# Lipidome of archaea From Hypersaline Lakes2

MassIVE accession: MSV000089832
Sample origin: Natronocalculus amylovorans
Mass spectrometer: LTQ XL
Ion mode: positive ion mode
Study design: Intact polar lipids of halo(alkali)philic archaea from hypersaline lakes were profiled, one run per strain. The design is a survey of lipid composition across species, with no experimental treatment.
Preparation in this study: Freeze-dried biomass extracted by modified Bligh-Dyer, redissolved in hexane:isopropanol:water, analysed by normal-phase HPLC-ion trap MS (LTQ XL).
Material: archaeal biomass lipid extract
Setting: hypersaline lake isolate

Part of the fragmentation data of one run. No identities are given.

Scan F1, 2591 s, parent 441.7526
[
230.131 / 40
352.732 / 45
394.096 / 29
404.786 / 79
406.864 / 43
422.184 / 41
423.004 / 91
423.878 / 74
425.005 / 100
440.035 / 31
]

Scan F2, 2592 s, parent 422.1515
[
360.031 / 8
361.105 / 15
363.089 / 10
374.144 / 9
376.076 / 11
401.690 / 8
402.959 / 26
404.044 / 10
404.982 / 23
420.012 / 100
]

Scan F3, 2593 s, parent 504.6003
[
248.956 / 27
251.036 / 12
277.002 / 63
277.963 / 16
292.963 / 100
383.956 / 11
450.930 / 9
484.980 / 7
485.955 / 7
486.897 / 15
]

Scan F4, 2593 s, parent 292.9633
[
217.873 / 5
231.160 / 8
233.061 / 47
235.070 / 13
247.052 / 14
256.899 / 66
272.907 / 8
290.950 / 100
]

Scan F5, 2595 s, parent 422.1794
[
238.869 / 16
360.221 / 9
361.008 / 17
362.865 / 9
376.184 / 16
378.980 / 12
386.697 / 12
402.681 / 23
405.365 / 18
420.082 / 100
]

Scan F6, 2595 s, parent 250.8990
[
170.085 / 9
230.911 / 47
232.815 / 11
234.029 / 10
249.013 / 100
]

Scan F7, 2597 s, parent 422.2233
[
166.972 / 8
234.944 / 10
239.065 / 9
360.957 / 25
376.036 / 15
384.946 / 17
402.801 / 23
403.939 / 16
404.875 / 39
420.153 / 100
]

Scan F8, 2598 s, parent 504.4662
[
249.044 / 36
250.975 / 10
277.017 / 83
277.999 / 15
291.001 / 10
292.991 / 100
383.968 / 12
450.876 / 8
484.833 / 10
486.862 / 16
]

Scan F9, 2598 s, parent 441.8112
[
229.866 / 47
291.069 / 37
335.005 / 22
394.241 / 24
405.751 / 23
406.794 / 33
422.928 / 100
424.048 / 66
424.937 / 92
440.023 / 23
]

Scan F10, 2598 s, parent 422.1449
[
239.022 / 20
360.995 / 12
362.118 / 9
374.304 / 11
376.153 / 15
384.938 / 16
402.220 / 11
403.120 / 17
405.096 / 20
420.127 / 100
]

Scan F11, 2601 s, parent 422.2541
[
238.996 / 10
360.959 / 22
363.086 / 13
375.946 / 9
385.098 / 6
387.065 / 11
402.889 / 32
404.068 / 12
405.095 / 22
420.094 / 100
]

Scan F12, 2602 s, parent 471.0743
[
248.974 / 7
250.996 / 100
251.898 / 7
252.941 / 5
384.012 / 17
425.983 / 5
452.889 / 7
469.008 / 12
]

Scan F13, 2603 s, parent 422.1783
[
86.116 / 11
239.035 / 18
360.964 / 25
363.021 / 17
376.354 / 15
377.219 / 16
402.778 / 39
403.972 / 13
404.685 / 27
420.009 / 100
]

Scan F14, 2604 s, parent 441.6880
[
229.946 / 40
291.115 / 22
352.689 / 39
404.706 / 76
406.903 / 28
422.335 / 47
423.066 / 77
423.879 / 55
424.850 / 100
439.998 / 22
]

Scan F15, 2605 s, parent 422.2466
[
239.200 / 15
363.049 / 7
374.663 / 8
375.924 / 10
384.957 / 8
402.315 / 9
403.236 / 18
404.276 / 13
405.009 / 21
420.047 / 100
]

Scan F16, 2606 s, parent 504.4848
[
248.965 / 35
251.001 / 14
277.018 / 70
278.002 / 9
291.010 / 9
292.882 / 100
384.158 / 11
484.891 / 13
486.031 / 10
486.965 / 16
]

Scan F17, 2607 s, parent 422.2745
[
239.047 / 13
360.848 / 21
361.994 / 13
363.135 / 16
376.140 / 10
377.206 / 17
402.901 / 17
403.944 / 20
405.002 / 36
420.050 / 100
]

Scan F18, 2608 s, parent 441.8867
[
230.028 / 61
352.754 / 30
384.048 / 23
404.750 / 93
406.717 / 45
422.046 / 31
422.926 / 93
424.069 / 75
424.838 / 100
439.993 / 24
]

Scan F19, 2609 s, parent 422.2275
[
208.966 / 9
239.122 / 9
360.856 / 12
362.937 / 8
375.941 / 15
377.777 / 10
402.997 / 10
404.082 / 10
405.056 / 26
420.116 / 100
]

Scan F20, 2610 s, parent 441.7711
[
229.926 / 48
334.925 / 21
395.913 / 16
405.702 / 19
406.791 / 46
422.191 / 37
423.004 / 100
423.994 / 70
424.896 / 84
440.005 / 26
]

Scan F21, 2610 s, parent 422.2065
[
239.120 / 11
360.859 / 27
363.041 / 10
376.273 / 15
384.795 / 11
402.174 / 8
403.069 / 18
403.934 / 18
404.955 / 37
420.123 / 100
]

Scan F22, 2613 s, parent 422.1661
[
239.052 / 18
336.989 / 11
360.937 / 24
363.019 / 12
376.132 / 13
402.413 / 10
403.109 / 20
404.091 / 19
405.081 / 40
420.045 / 100
]

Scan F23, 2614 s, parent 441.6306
[
230.034 / 25
291.093 / 22
394.056 / 25
394.827 / 13
404.705 / 72
406.775 / 27
422.297 / 21
422.978 / 60
423.910 / 42
424.854 / 100
]

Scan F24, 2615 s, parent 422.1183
[
148.940 / 8
239.076 / 17
361.066 / 37
375.988 / 12
376.896 / 7
385.065 / 6
403.017 / 23
404.184 / 9
404.959 / 25
419.982 / 100
]

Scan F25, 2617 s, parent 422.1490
[
238.991 / 20
360.997 / 15
374.803 / 9
377.342 / 13
385.145 / 9
402.756 / 29
403.370 / 16
404.216 / 16
405.034 / 21
420.098 / 100
]

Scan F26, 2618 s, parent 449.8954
[
234.950 / 100
236.005 / 79
237.001 / 51
396.087 / 44
396.803 / 89
414.271 / 19
414.903 / 39
430.963 / 37
432.054 / 21
432.877 / 42
]

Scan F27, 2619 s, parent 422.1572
[
208.958 / 14
239.113 / 10
360.919 / 24
361.998 / 10
362.999 / 14
374.655 / 10
376.214 / 11
403.063 / 22
404.831 / 34
420.052 / 100
]

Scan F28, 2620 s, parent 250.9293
[
156.127 / 11
231.091 / 12
232.252 / 19
249.039 / 100
]

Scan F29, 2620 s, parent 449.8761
[
234.997 / 100
235.997 / 59
236.901 / 49
378.934 / 15
396.056 / 43
396.814 / 74
414.926 / 24
430.921 / 28
431.918 / 18
432.806 / 31
]

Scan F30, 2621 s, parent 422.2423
[
171.044 / 11
238.975 / 24
360.978 / 13
361.950 / 12
362.928 / 25
402.165 / 14
403.116 / 21
404.343 / 31
405.080 / 42
420.021 / 100
]

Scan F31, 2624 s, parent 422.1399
[
239.065 / 23
360.907 / 26
362.905 / 10
376.088 / 22
377.280 / 13
387.046 / 9
403.092 / 53
403.954 / 19
405.167 / 23
420.005 / 100
]

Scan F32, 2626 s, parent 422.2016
[
209.066 / 8
239.051 / 16
360.789 / 26
376.118 / 8
387.087 / 17
403.067 / 25
404.055 / 14
404.758 / 12
405.366 / 11
419.974 / 100
]

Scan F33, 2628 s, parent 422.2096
[
239.029 / 14
337.288 / 13
360.916 / 29
362.997 / 8
402.831 / 33
403.786 / 8
404.454 / 9
405.126 / 33
406.045 / 7
420.002 / 100
]

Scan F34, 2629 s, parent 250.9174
[
231.050 / 38
232.060 / 11
249.038 / 100
]

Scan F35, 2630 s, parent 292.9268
[
257.030 / 52
291.067 / 100
]

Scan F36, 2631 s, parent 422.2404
[
239.043 / 8
361.055 / 18
361.962 / 11
374.771 / 13
376.230 / 7
384.760 / 9
403.148 / 17
403.946 / 10
404.915 / 18
420.047 / 100
]

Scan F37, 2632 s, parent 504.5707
[
248.947 / 24
250.924 / 13
277.057 / 57
277.947 / 11
291.061 / 8
292.995 / 100
384.041 / 11
484.890 / 12
486.039 / 10
486.915 / 12
]

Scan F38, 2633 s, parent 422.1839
[
208.909 / 9
239.051 / 21
336.867 / 9
360.994 / 18
362.100 / 17
363.205 / 8
403.086 / 32
403.879 / 9
405.041 / 45
420.091 / 100
]

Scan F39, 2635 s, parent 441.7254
[
229.875 / 44
352.816 / 47
394.802 / 35
404.736 / 69
406.737 / 36
422.494 / 62
423.175 / 40
423.818 / 45
424.805 / 100
440.029 / 31
]

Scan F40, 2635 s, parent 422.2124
[
239.211 / 11
361.148 / 23
363.009 / 10
374.715 / 9
376.425 / 9
402.102 / 8
403.082 / 32
403.983 / 18
404.908 / 33
420.079 / 100
]

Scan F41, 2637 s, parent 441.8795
[
230.020 / 45
291.006 / 28
352.678 / 37
404.657 / 95
406.784 / 37
422.192 / 31
422.926 / 100
424.075 / 65
424.995 / 85
440.052 / 24
]

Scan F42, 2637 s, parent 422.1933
[
86.059 / 9
239.051 / 19
336.874 / 13
360.148 / 10
361.059 / 19
376.254 / 18
402.932 / 36
404.205 / 22
405.064 / 18
419.998 / 100
]

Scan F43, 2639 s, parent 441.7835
[
229.972 / 48
290.990 / 27
352.705 / 37
404.703 / 87
406.931 / 40
422.259 / 36
422.999 / 100
424.007 / 57
425.033 / 87
440.066 / 28
]

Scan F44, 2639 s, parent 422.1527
[
208.974 / 11
239.021 / 12
360.995 / 14
374.886 / 9
376.419 / 11
402.457 / 12
403.117 / 17
403.944 / 19
404.909 / 55
420.118 / 100
]

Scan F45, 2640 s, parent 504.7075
[
249.029 / 20
250.892 / 11
277.009 / 43
277.946 / 8
292.873 / 100
384.015 / 10
484.753 / 9
486.888 / 13
498.823 / 8
503.059 / 7
]

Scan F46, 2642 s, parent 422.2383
[
239.153 / 16
336.269 / 7
360.939 / 20
362.178 / 9
363.052 / 10
385.364 / 11
403.006 / 24
403.932 / 15
404.822 / 34
420.048 / 100
]

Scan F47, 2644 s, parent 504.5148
[
249.089 / 29
250.918 / 12
277.051 / 66
278.039 / 10
292.936 / 100
384.143 / 14
456.657 / 9
484.827 / 14
485.928 / 10
486.851 / 16
]

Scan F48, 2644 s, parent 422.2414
[
209.153 / 8
239.022 / 15
361.059 / 15
362.998 / 13
376.069 / 11
377.043 / 14
403.070 / 24
404.286 / 15
405.114 / 25
419.977 / 100
]

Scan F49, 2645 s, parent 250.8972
[
204.992 / 14
213.959 / 4
231.054 / 16
249.038 / 100
]

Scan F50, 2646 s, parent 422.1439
[
238.941 / 19
360.123 / 9
360.938 / 20
362.212 / 9
363.100 / 8
376.115 / 12
402.925 / 29
404.008 / 20
405.066 / 36
419.974 / 100
]

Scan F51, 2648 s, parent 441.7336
[
229.958 / 35
352.767 / 37
404.720 / 91
405.770 / 23
406.793 / 53
422.167 / 33
422.982 / 100
424.081 / 71
424.967 / 83
440.014 / 27
]

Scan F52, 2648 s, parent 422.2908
[
208.914 / 9
360.999 / 21
361.975 / 10
363.068 / 9
374.658 / 12
402.478 / 8
403.102 / 17
404.097 / 9
405.040 / 30
420.092 / 100
]

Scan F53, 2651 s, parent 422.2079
[
238.997 / 14
336.733 / 8
361.005 / 28
361.953 / 12
374.878 / 14
376.200 / 20
385.151 / 9
402.891 / 35
404.855 / 39
420.018 / 100
]

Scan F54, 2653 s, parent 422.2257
[
239.226 / 27
360.833 / 34
374.792 / 31
376.286 / 21
377.151 / 17
378.897 / 15
384.956 / 20
402.888 / 40
404.965 / 52
419.999 / 100
]

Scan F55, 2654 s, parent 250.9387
[
231.012 / 37
232.078 / 21
233.022 / 7
249.111 / 100
]

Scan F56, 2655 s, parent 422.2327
[
208.891 / 10
360.938 / 23
363.079 / 15
376.072 / 11
385.150 / 10
386.372 / 10
403.232 / 29
404.143 / 21
404.975 / 41
420.078 / 100
]

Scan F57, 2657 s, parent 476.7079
[
235.005 / 9
249.029 / 28
250.965 / 27
263.045 / 12
264.857 / 100
418.967 / 14
438.805 / 17
456.805 / 9
457.909 / 9
458.970 / 24
]

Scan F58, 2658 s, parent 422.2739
[
239.177 / 12
275.730 / 12
361.006 / 33
374.709 / 18
384.866 / 13
403.029 / 32
404.153 / 18
405.140 / 40
405.981 / 10
420.083 / 100
]

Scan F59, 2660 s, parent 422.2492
[
239.082 / 22
360.876 / 31
362.992 / 11
374.925 / 16
402.385 / 9
403.079 / 34
404.119 / 17
405.118 / 56
406.066 / 15
419.927 / 100
]

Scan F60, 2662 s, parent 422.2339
[
208.980 / 9
239.043 / 17
336.827 / 8
360.965 / 21
363.094 / 20
377.055 / 14
403.011 / 37
404.092 / 31
405.079 / 25
419.975 / 100
]
